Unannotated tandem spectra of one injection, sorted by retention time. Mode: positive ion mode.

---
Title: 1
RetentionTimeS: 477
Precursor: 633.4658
MZ: [106.0408,131.0670,207.0522,209.1689,228.1983,234.9327,425.3750,461.2888,466.9210,485.2438,554.4593,613.5331,630.5406,631.4756]
y: [419,365,270,284,324,297,284,284,311,446,486,311,284,1000]

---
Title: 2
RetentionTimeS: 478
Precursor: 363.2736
MZ: [105.0354,149.0229,151.0277,163.0723,164.0794,165.1274,203.0948,243.0989,247.1238,359.2310,361.3745]
y: [322,1000,174,504,435,191,200,156,174,165,235]

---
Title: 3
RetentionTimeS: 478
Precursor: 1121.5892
MZ: [177.0907,427.3332,471.3506,529.2753,530.2775,573.3037,599.2774,617.3282,618.3364,619.3342,745.3387,999.5059,1118.5719,1119.6851]
y: [328,195,218,322,236,155,368,1000,414,259,213,167,368,155]

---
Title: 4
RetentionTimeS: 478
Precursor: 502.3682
MZ: [133.0845,141.1115,195.1224,252.9365,265.1269,315.1637,356.1402,363.2401,405.3557,405.4124,406.3611,407.3663,422.3802,481.3996]
y: [61,41,118,29,30,30,27,31,1000,37,243,73,38,74]

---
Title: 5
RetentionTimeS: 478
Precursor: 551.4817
MZ: [117.0932,133.0853,134.0896,177.1124,221.1376,225.2586,283.1723,313.3060,327.2022,328.2056,357.3367,427.3416,471.3648,507.4230]
y: [163,1000,183,782,372,174,167,492,942,187,247,145,332,350]

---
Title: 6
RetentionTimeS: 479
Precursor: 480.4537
MZ: [113.1335,133.0855,151.0977,177.1125,195.1207,221.1391,239.1478,240.1525,313.3115,375.3473,419.3708,463.3995,464.4011,465.4059]
y: [40,152,66,109,41,36,214,54,104,42,39,1000,233,98]

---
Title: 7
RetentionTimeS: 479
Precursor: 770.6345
MZ: [95.0847,133.0846,134.0887,177.1142,204.1531,219.1183,221.1400,265.1609,309.1875,339.3265,383.3462,504.3042,753.5731,754.5769]
y: [128,305,103,206,123,132,132,156,160,144,148,115,1000,449]

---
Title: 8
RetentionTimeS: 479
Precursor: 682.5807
MZ: [95.0834,133.0842,134.0975,173.1553,177.1123,337.1089,415.2571,416.2559,529.2742,604.4544,665.5210,666.5248,666.6262,679.4288]
y: [187,277,187,283,181,211,416,211,199,253,1000,548,217,259]

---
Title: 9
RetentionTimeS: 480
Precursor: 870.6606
MZ: [113.0610,125.1003,142.9417,155.0800,236.9942,293.1736,311.2948,312.2980,414.3314,529.2747,530.2795,531.2863,853.5851,868.5914]
y: [92,122,130,88,92,84,1000,233,84,286,187,99,233,130]

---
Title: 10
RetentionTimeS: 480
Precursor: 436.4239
MZ: [107.0711,133.0876,151.0952,169.1964,177.1114,195.1230,196.1250,225.2547,313.3106,376.3533,391.3464,419.3724,420.3760,421.3789]
y: [32,84,42,30,87,343,65,40,76,28,31,1000,262,69]

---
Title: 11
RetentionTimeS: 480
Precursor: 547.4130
MZ: [127.1544,145.0148,175.1283,221.1378,239.1486,265.1658,449.3816,450.3831,466.4014,502.3585,538.0006,544.2504,545.2407,545.3788]
y: [64,56,56,69,97,58,83,100,61,64,64,111,72,1000]

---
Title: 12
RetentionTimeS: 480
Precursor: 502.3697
MZ: [133.0873,173.1553,177.1130,195.1217,299.2932,343.3223,360.2379,405.3575,406.3610,407.3619,422.3843,465.3544]
y: [23,10,19,112,17,13,13,1000,216,36,84,13]

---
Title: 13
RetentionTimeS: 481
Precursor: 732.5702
MZ: [133.0860,138.0965,157.1205,159.1055,161.1281,173.1531,175.1467,213.1384,232.1800,233.1720,457.2328,529.2751,677.4671,730.5308]
y: [500,524,500,500,762,1000,524,571,524,857,547,928,619,738]

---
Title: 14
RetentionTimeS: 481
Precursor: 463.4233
MZ: [89.0579,133.0858,134.0883,151.0962,153.1651,169.1957,177.1134,195.1219,225.2563,239.1484,240.1533,313.3088,419.3721,420.3764]
y: [101,1000,109,185,98,106,188,221,180,741,125,229,776,123]

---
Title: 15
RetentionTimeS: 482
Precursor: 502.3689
MZ: [117.0875,133.0857,141.1150,189.0441,195.1228,196.1283,299.2944,343.3191,405.3572,406.3616,407.3630,422.3841,423.3805,476.3379]
y: [29,49,19,21,120,40,24,33,1000,249,47,65,30,20]

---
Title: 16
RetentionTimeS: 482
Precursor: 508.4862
MZ: [147.1125,189.1645,203.1787,239.1785,281.2182,341.2466,427.3392,428.3431,429.3471,451.3564,463.3979,464.4033,487.2037,491.4012]
y: [42,27,42,26,27,26,1000,273,40,47,39,34,31,31]

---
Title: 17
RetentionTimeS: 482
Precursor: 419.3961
MZ: [107.0681,117.0942,133.0859,149.0260,151.0957,177.1133,195.1228,196.1262,225.2552,269.2835,313.3074,375.3478,376.3443,405.3527]
y: [63,69,583,62,90,256,1000,90,140,47,130,63,53,53]

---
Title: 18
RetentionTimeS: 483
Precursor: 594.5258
MZ: [133.0850,177.1152,221.1367,278.2937,283.1712,327.2042,328.2076,339.3265,340.3278,349.1846,383.3568,577.4655,578.4706,579.4738]
y: [191,133,100,74,71,225,74,120,103,62,263,1000,310,87]

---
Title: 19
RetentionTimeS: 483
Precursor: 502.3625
MZ: [105.0360,133.0845,141.1126,155.1853,169.0128,195.1224,196.1262,211.2443,254.1521,372.2607,405.3572,406.3612,407.3597,422.3847]
y: [46,46,69,41,43,108,58,73,43,45,1000,351,65,108]

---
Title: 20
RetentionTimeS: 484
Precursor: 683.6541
MZ: [117.0508,207.0293,228.2043,353.3028,354.3062,365.1430,387.2088,388.2873,489.0175,516.3621,603.4411,641.9291,680.4494,681.4224]
y: [58,39,37,1000,306,39,37,41,42,37,39,39,73,47]

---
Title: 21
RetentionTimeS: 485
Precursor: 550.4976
MZ: [133.0861,177.1125,283.1771,284.1782,339.3263,340.3242,383.3494,449.3839,450.3854,471.3658,472.3686,533.4404,534.4434,535.4495]
y: [117,99,146,42,43,38,47,38,70,434,162,1000,351,76]

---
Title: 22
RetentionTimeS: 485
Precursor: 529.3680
MZ: [111.1173,133.0837,177.1133,187.1109,239.1458,248.2472,299.2918,334.1841,354.2331,443.9436,449.3832,450.3849,451.3930,527.3765]
y: [49,121,82,38,241,39,116,43,44,44,1000,285,78,43]

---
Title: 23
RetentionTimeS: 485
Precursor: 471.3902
MZ: [113.9782,115.1059,122.0987,133.0868,135.0944,173.1527,175.1346,213.0745,233.1695,277.1496,315.1602,375.3442,426.3516,454.4143]
y: [384,404,365,519,365,404,1000,442,711,615,384,461,404,384]

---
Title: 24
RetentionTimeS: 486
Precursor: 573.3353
MZ: [142.9384,239.0851,262.1119,263.1687,405.2878,449.3788,469.3528,489.3297,494.4438,495.4517,508.3383,509.9623,541.4903,571.4015]
y: [612,520,245,245,245,479,408,408,1000,408,265,245,245,857]

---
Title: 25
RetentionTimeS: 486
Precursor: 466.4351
MZ: [133.0853,143.1040,151.1035,177.1124,178.1139,195.1224,212.1700,236.1257,239.1488,299.2952,325.2493,446.3817,449.3826,450.3829]
y: [270,522,209,435,200,365,209,209,565,391,226,539,1000,504]

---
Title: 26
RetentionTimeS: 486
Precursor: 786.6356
MZ: [80.0749,121.0956,125.0002,227.1304,227.2006,277.6903,283.1537,285.1712,311.2956,312.2997,640.9472,691.4977,769.5707,781.0153]
y: [70,73,70,73,97,67,76,70,1000,134,79,213,94,73]

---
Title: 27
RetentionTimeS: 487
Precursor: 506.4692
MZ: [97.1010,125.1301,133.0853,177.1117,195.1246,221.1363,239.1485,240.1518,339.3237,383.3515,489.4149,490.4164,491.4179,492.4251]
y: [28,22,165,71,34,39,166,37,47,46,1000,290,82,18]

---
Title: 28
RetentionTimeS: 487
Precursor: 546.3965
MZ: [133.0851,177.1120,239.1485,240.1514,300.3072,343.3269,449.3838,450.3859,451.3925,466.4098,467.4151,533.4391,543.4289,544.4246]
y: [111,36,110,29,26,28,1000,379,105,407,141,67,51,29]

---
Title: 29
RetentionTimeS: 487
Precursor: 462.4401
MZ: [133.0868,144.1350,149.1328,151.0949,177.1121,195.1227,196.1238,277.2829,339.3272,427.3559,445.3884,446.3891,447.3905,449.3871]
y: [99,31,38,52,87,378,40,41,47,34,1000,318,94,35]

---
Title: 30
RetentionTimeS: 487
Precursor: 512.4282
MZ: [105.0311,111.1161,133.0891,165.1222,221.0797,241.1440,284.1850,305.7303,337.1088,342.3086,447.2673,493.4051,506.8557,509.3743]
y: [1000,676,676,618,588,588,618,647,588,588,618,676,588,794]

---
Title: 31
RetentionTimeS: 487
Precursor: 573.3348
MZ: [142.9392,147.0955,151.0350,227.2016,301.0381,313.1656,469.3510,493.3558,493.4081,494.4445,495.4529,508.7194,570.4018,571.4154]
y: [1000,449,674,592,531,490,919,551,1000,857,735,592,470,735]

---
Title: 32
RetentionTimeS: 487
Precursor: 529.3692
MZ: [133.0861,151.1010,153.1584,167.1338,177.1067,239.1472,240.1515,245.1836,283.1703,299.2920,449.3824,450.3872,451.3891,527.3749]
y: [216,82,86,89,120,459,110,82,86,226,1000,510,106,113]

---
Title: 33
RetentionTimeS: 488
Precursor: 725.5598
MZ: [133.0856,166.0919,177.1119,337.1042,365.1348,573.3065,647.4666,693.4990,717.0064,717.5137,718.5220,722.3235,722.5170,723.4656]
y: [1000,444,651,444,321,387,547,359,424,462,415,359,453,415]

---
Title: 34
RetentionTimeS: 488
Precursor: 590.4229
MZ: [133.0845,168.0939,177.1124,211.0363,283.1744,299.2975,493.4105,494.4119,496.4316,510.4339,511.4426,512.4437,515.3917,577.4648]
y: [288,113,206,109,167,128,891,374,121,1000,420,195,140,307]

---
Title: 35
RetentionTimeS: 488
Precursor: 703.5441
MZ: [133.0857,166.0919,177.1144,201.1135,262.2536,312.2976,366.1379,421.2372,617.3291,694.9867,699.5482,700.5475,701.4825,701.5559]
y: [1000,329,932,375,318,614,705,352,523,409,625,670,352,364]

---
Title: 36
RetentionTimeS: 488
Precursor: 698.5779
MZ: [97.1044,117.0938,133.0856,171.1155,175.1362,177.1157,221.1390,311.2943,312.3000,617.3157,681.5134,682.5223,694.9987,695.5000]
y: [73,115,100,80,80,95,100,1000,278,107,355,172,100,80]

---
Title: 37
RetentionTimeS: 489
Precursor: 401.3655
MZ: [105.0706,128.0685,133.0990,151.0974,157.0988,159.0804,175.1099,186.1314,215.1478,383.3306,384.3263,399.2465,399.3033,399.3594]
y: [349,222,230,1000,214,278,278,325,222,222,230,254,278,413]

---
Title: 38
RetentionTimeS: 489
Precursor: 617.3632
MZ: [142.9383,195.0613,221.0780,227.2023,239.0857,283.1069,287.1441,494.3519,497.3823,498.3933,513.3751,538.4666,572.4236,615.4238]
y: [430,225,197,246,542,282,204,253,1000,458,260,303,267,218]

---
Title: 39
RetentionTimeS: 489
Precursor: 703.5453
MZ: [133.0874,177.1129,221.1355,310.2849,311.2957,312.2971,365.1369,377.2151,603.4406,695.9987,699.5496,700.4933,701.4714,701.9988]
y: [677,465,268,260,268,472,1000,299,449,260,283,394,425,291]

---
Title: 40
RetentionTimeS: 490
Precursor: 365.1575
MZ: [108.0423,129.0740,171.1389,175.1493,222.8867]
y: [1000,913,826,870,870]

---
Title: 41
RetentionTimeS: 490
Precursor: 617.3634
MZ: [142.9389,237.0749,239.0867,243.1262,265.1020,361.2690,497.3813,498.3903,513.3788,537.3755,537.4358,538.3809,538.4697,615.4403]
y: [576,264,400,392,480,344,904,584,672,336,304,320,1000,896]

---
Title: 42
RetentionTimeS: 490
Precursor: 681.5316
MZ: [117.0918,124.0812,131.0705,133.0841,337.1057,365.1351,366.1354,559.4142,598.4917,603.4412,638.4561,672.9750,673.4817,678.4517]
y: [844,625,396,937,490,1000,667,615,761,729,448,406,802,469]

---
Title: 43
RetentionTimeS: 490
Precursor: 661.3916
MZ: [133.0858,221.1355,243.1193,243.1551,309.1328,317.2390,541.4076,542.4128,650.9666,651.4688,651.9819,653.4407,653.9468,659.4752]
y: [400,417,222,272,228,233,533,289,650,516,367,267,400,1000]

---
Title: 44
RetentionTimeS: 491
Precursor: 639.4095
MZ: [133.0864,221.1391,515.3913,516.4006,539.4379,554.4659,556.4687,559.4169,560.4218,561.4179,594.4355,628.9520,629.4639,637.4673]
y: [49,48,145,51,39,40,38,1000,368,70,59,135,50,83]

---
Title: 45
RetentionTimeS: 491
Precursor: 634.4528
MZ: [117.0912,133.0851,177.1128,221.1371,243.0652,341.3443,537.4359,538.4409,554.4628,555.4658,556.4642,559.4143,628.9578,629.4507]
y: [42,51,42,38,38,58,258,139,1000,214,89,210,124,77]

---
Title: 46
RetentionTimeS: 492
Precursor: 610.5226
MZ: [133.0858,177.1141,207.0533,311.2936,312.2998,313.3006,327.2855,443.3782,499.2986,531.3681,533.3594,593.4626,594.4651,596.4692]
y: [130,110,84,1000,260,107,84,94,94,542,114,250,195,91]

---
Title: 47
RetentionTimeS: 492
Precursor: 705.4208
MZ: [129.9722,239.0853,265.0992,287.1464,309.2780,365.1385,497.3813,541.4072,585.4312,586.4374,603.4386,605.4655,617.3326,703.4509]
y: [112,169,109,139,142,131,150,109,1000,270,157,124,154,127]

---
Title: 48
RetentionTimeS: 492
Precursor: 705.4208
MZ: [195.0540,239.0874,283.1097,365.1346,515.3861,585.4324,586.4359,587.4460,601.4323,604.4448,605.4513,606.4457,617.3373,702.4809]
y: [112,101,138,206,99,1000,396,116,101,123,142,125,168,88]

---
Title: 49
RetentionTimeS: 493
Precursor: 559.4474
MZ: [117.0659,125.0951,133.0891,278.2206,331.2466,383.2460,455.3395,523.3884,525.3848,526.3751,543.3795,556.4319,556.4709,557.4033]
y: [460,700,420,680,440,480,600,560,1000,780,420,640,820,480]

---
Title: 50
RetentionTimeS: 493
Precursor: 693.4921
MZ: [125.0959,211.0925,227.1306,299.7287,321.1389,398.2327,484.3659,559.4164,595.4966,626.2693,642.9369,672.9568,690.5114,691.4371]
y: [312,233,222,278,142,159,159,210,210,142,153,142,142,1000]

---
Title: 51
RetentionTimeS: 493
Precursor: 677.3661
MZ: [219.0241,227.2041,337.1121,338.1065,365.1351,554.4600,581.4636,582.4842,583.4950,598.4879,599.4905,600.4945,617.3275,642.4334]
y: [36,42,47,43,56,51,192,171,74,1000,352,72,35,35]

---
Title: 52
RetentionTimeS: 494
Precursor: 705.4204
MZ: [195.0611,239.0869,265.1044,309.1284,365.1366,541.4055,585.4317,586.4382,587.4366,603.4435,604.4493,605.4548,625.4243,626.4889]
y: [68,93,103,68,69,67,1000,275,67,72,118,102,58,76]

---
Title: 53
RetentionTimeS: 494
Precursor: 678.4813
MZ: [133.0860,177.1191,283.2661,365.1335,366.1422,581.4635,582.4900,583.4923,598.4892,599.2764,599.4920,600.4974,603.4419,675.5005]
y: [32,26,29,80,26,178,103,25,1000,25,363,57,321,29]

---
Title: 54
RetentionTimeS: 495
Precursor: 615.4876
MZ: [124.0825,131.0701,133.0892,177.1133,227.1975,377.8163,537.4355,538.4433,549.4067,574.9038,606.9421,607.4374,607.9436,613.5118]
y: [169,207,266,169,315,185,1000,250,174,190,288,413,310,174]

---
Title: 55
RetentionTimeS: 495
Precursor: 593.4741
MZ: [133.0852,177.1098,215.1241,421.2349,459.2794,510.4333,511.4428,515.3937,550.4183,553.3844,584.9267,585.4285,585.9277,590.4269]
y: [858,510,191,206,176,226,181,667,186,181,1000,431,201,191]

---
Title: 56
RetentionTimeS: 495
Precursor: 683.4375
MZ: [284.1815,311.1877,337.1063,559.4174,560.4228,561.4243,582.4711,598.4885,599.4928,600.4988,603.4441,604.4476,605.4521,653.4744]
y: [18,19,19,104,33,19,22,56,41,61,1000,277,86,21]

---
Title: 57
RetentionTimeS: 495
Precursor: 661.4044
MZ: [142.9388,195.0615,227.1273,239.0830,243.1175,283.1117,287.1461,371.2277,405.2865,541.4058,542.4069,581.3911,581.4591,582.4739]
y: [358,142,118,146,122,115,139,240,149,1000,347,160,465,198]

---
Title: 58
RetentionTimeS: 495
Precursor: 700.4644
MZ: [163.0796,193.0725,227.1999,233.1897,309.1255,541.4088,585.4333,603.4429,604.4481,605.4452,606.4609,619.4157,620.4186,621.4185]
y: [27,28,69,27,32,24,223,1000,427,144,55,111,52,38]

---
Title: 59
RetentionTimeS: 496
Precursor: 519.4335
MZ: [115.1105,117.0891,173.1540,175.1320,214.1549,231.1931,269.7223,272.1986,301.2168,510.8937,511.3935,511.8935,513.3675,513.8749]
y: [303,151,354,151,231,222,247,182,121,1000,727,287,317,361]

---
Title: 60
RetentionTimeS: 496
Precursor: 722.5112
MZ: [177.0912,177.1150,227.2013,228.1979,365.1357,598.4799,625.4871,626.5168,642.4379,642.5150,643.5190,644.5278,647.4654,713.9866]
y: [51,44,176,53,41,45,117,80,43,1000,399,128,198,69]

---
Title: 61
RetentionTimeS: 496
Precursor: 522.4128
MZ: [115.1109,173.1515,231.1935,269.7188,270.2228,484.3626,510.8910,511.3939,512.3965,513.3698,513.8714,519.4071,519.9045,520.4080]
y: [323,669,271,301,297,368,1000,861,346,925,586,493,861,316]

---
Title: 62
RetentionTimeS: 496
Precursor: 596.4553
MZ: [133.0862,140.0329,283.2707,550.4068,550.9161,584.9285,585.4335,587.4064,587.9119,593.4412,593.9443,594.3683,594.4457,594.9406]
y: [113,103,116,269,169,385,232,216,113,1000,647,139,624,209]

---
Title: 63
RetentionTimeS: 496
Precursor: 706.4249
MZ: [142.9372,239.0875,283.1122,287.1438,309.1318,365.1336,405.2904,541.4062,585.4348,586.4375,587.4429,601.4363,625.4907,626.4814]
y: [79,98,73,65,73,132,97,87,1000,286,116,85,103,65]

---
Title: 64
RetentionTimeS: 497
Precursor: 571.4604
MZ: [102.0667,124.0816,133.0854,177.1131,341.3340,436.7803,530.8718,562.9158,563.4146,563.9208,564.4246,564.9261,565.3977,565.8963]
y: [107,133,297,94,119,91,126,1000,415,210,76,73,114,85]

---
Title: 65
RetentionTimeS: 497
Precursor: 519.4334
MZ: [115.1116,117.0908,173.1535,214.1561,231.1954,233.1814,269.7185,298.7420,301.2204,510.8922,511.3958,511.8968,513.3684,513.8693]
y: [169,154,325,127,176,116,209,112,116,1000,936,248,453,288]

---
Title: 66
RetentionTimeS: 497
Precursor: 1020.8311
MZ: [117.0903,159.1405,173.1500,231.1957,232.2054,240.1725,289.2365,405.3144,761.5471,793.4351,881.4953,927.5873,928.6136,1003.7559]
y: [847,500,870,1000,956,478,913,761,543,717,696,826,630,783]

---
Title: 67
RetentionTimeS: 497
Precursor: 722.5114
MZ: [177.0886,177.1093,227.2005,228.2010,625.4902,626.5095,627.5136,642.5162,643.5171,644.5266,647.4692,713.9970,714.4898,720.4785]
y: [40,41,229,112,96,68,39,1000,519,183,233,49,48,54]

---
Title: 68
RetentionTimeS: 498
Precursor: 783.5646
MZ: [133.0877,258.2477,647.4803,686.5416,687.5431,688.5532,689.5501,691.4972,691.6102,691.7252,692.5011,707.4676,739.7592,780.4907]
y: [67,32,37,1000,474,127,43,715,31,32,60,32,33,40]

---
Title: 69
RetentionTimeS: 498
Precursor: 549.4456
MZ: [102.0677,133.0864,177.1100,227.1293,414.7634,506.3780,506.8878,540.9039,541.4048,541.9061,542.4108,543.3763,543.8826,544.3800]
y: [109,334,129,92,111,78,68,1000,513,300,126,214,143,111]

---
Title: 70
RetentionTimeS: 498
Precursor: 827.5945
MZ: [226.9477,341.0518,367.2641,562.3585,691.5070,730.5664,731.5701,732.5693,732.6411,733.5834,735.5247,736.5262,791.6080,823.5821]
y: [30,30,31,33,59,1000,417,148,32,37,945,113,32,36]

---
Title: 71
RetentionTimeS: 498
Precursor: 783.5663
MZ: [337.1072,355.2553,364.2299,365.1343,562.6461,670.5248,686.5396,687.5443,688.5471,691.4960,692.4980,707.4655,762.0850,781.0822]
y: [51,29,29,34,32,46,1000,505,139,799,117,35,31,32]

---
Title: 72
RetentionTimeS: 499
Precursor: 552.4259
MZ: [133.0865,177.1148,414.7668,506.3766,506.8856,511.3230,540.9049,541.4069,541.9008,543.3770,543.8807,549.4164,549.9180,550.4180]
y: [210,80,73,140,93,96,430,539,217,169,303,989,1000,241]

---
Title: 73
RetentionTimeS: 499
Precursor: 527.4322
MZ: [102.0681,133.0855,177.1118,392.7462,484.3624,518.8898,519.3918,519.8970,520.3930,521.3684,521.8690,524.3643,524.8610,525.3610]
y: [118,243,90,60,103,1000,776,312,87,267,171,143,211,81]

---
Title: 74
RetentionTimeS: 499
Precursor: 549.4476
MZ: [227.1295,245.1416,317.7030,342.3123,414.7645,506.8776,511.3929,512.4058,513.3814,532.4747,540.9031,541.4041,541.9025,543.3742]
y: [295,386,205,235,295,288,288,500,220,212,811,1000,515,341]

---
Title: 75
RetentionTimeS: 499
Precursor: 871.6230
MZ: [131.0716,133.0865,200.1758,311.3073,348.7093,438.9851,706.3646,774.5926,775.5974,776.5967,779.5483,780.5484,854.4278,854.6569]
y: [26,52,31,29,29,27,27,1000,497,196,842,95,37,34]

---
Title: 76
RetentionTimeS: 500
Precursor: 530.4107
MZ: [133.0856,177.1136,510.3768,518.8882,519.3891,519.8955,520.3900,521.3657,521.8706,522.3705,527.4030,527.9064,528.4042,528.9046]
y: [239,114,89,621,855,311,84,447,209,84,673,1000,361,128]

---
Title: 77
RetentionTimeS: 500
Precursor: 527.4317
MZ: [133.0859,229.1418,395.2298,486.8412,493.3885,518.8885,519.3918,519.8940,520.3975,521.3717,521.8665,524.3623,524.8604,525.3531]
y: [188,63,58,56,99,1000,596,298,59,311,132,185,107,110]

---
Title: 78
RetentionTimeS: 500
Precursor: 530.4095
MZ: [102.0670,133.0857,177.1082,210.1131,493.3889,518.8897,519.3857,519.8920,521.3701,521.8682,522.3685,527.4002,527.9039,528.4057]
y: [135,249,138,125,104,623,426,197,239,145,195,873,1000,244]

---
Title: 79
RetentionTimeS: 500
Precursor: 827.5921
MZ: [162.0632,215.1317,216.0770,223.1331,310.2837,365.1334,381.9472,580.2109,730.5662,731.5715,732.5782,735.5234,736.5232,825.4117]
y: [44,51,42,47,64,44,45,44,896,523,170,1000,102,66]

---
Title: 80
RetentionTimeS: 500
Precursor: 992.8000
MZ: [133.0855,141.1102,216.9225,266.1565,311.2896,318.1815,340.2151,385.3685,735.5095,837.4631,839.4856,975.7138,989.6666,990.6409]
y: [613,807,645,742,678,742,678,742,645,1000,774,871,903,742]

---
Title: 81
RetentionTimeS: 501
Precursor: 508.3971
MZ: [133.0850,243.1518,370.7419,373.7185,496.8770,497.3760,497.8801,498.3823,499.3532,499.8569,500.3619,505.3872,505.8921,506.3915]
y: [180,83,180,105,481,628,387,99,455,320,102,1000,664,353]

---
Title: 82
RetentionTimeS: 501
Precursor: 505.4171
MZ: [133.0842,177.1131,362.2204,362.7222,370.7310,464.8421,496.8770,497.3770,497.5146,497.8796,498.3804,499.3528,499.8547,500.3641]
y: [101,56,69,46,117,62,1000,540,45,199,83,330,177,63]

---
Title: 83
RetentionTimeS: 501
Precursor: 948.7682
MZ: [133.0845,265.1640,268.8562,289.2345,309.1866,310.2206,327.0840,411.3379,631.4993,793.4490,809.3908,824.5663,931.7010,945.6070]
y: [1000,333,318,333,530,394,379,333,333,439,318,379,712,333]

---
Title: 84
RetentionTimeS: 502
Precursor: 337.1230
MZ: [100.0773,111.1139,117.0702,134.0956,151.0937,180.0801,242.0494,335.1277]
y: [710,678,645,710,807,742,839,1000]

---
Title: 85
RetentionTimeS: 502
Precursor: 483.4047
MZ: [124.0808,133.0870,141.1134,177.1155,195.1417,351.1985,466.3464,474.8599,475.3645,475.8698,476.3702,477.3395,477.8421,481.2617]
y: [127,136,127,124,133,444,121,1000,751,260,116,717,192,121]

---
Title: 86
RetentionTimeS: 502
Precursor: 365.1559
MZ: [141.0913,157.0283,175.1098,178.0052,243.1091,305.2126]
y: [885,1000,847,808,808,731]

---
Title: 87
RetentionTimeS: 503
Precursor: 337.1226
MZ: [111.1161,129.9881,196.1512,209.1919,213.7541,219.1360,235.0485,303.3052,319.2321]
y: [741,851,1000,815,703,815,703,926,851]

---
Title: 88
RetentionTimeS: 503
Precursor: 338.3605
MZ: [95.0878,111.0826,111.1161,128.1068,149.1351,156.1377,198.1848,226.2163,240.2313,254.2503,303.3030,304.3091,321.3137,322.3170]
y: [276,306,531,378,306,541,337,255,357,347,898,286,1000,398]

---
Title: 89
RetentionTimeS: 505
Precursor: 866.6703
MZ: [125.1025,261.7065,283.1236,393.3023,451.3129,477.3572,481.3495,567.3528,833.6000,845.6452,847.8328,857.8773,862.6727,863.6789]
y: [342,418,304,278,278,367,291,291,278,380,316,278,1000,430]

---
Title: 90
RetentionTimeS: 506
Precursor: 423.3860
MZ: [95.0873,105.0700,109.0990,121.1017,133.0989,147.1172,189.1690,191.1785,193.1575,219.1735,231.2066,327.2689,328.2702,339.2686]
y: [202,237,308,338,197,545,217,217,303,551,222,1000,197,651]

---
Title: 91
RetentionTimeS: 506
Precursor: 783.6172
MZ: [117.0917,157.0830,189.0150,386.8037,393.2972,394.3015,395.3042,396.3004,411.1039,413.2656,414.2701,415.2715,502.7861,778.7664]
y: [22,22,28,31,1000,253,67,34,22,463,169,39,28,22]

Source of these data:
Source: Homo sapiens
MS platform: maXis
Preparation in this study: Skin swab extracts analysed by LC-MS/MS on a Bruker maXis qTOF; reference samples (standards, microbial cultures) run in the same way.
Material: skin swab
Study: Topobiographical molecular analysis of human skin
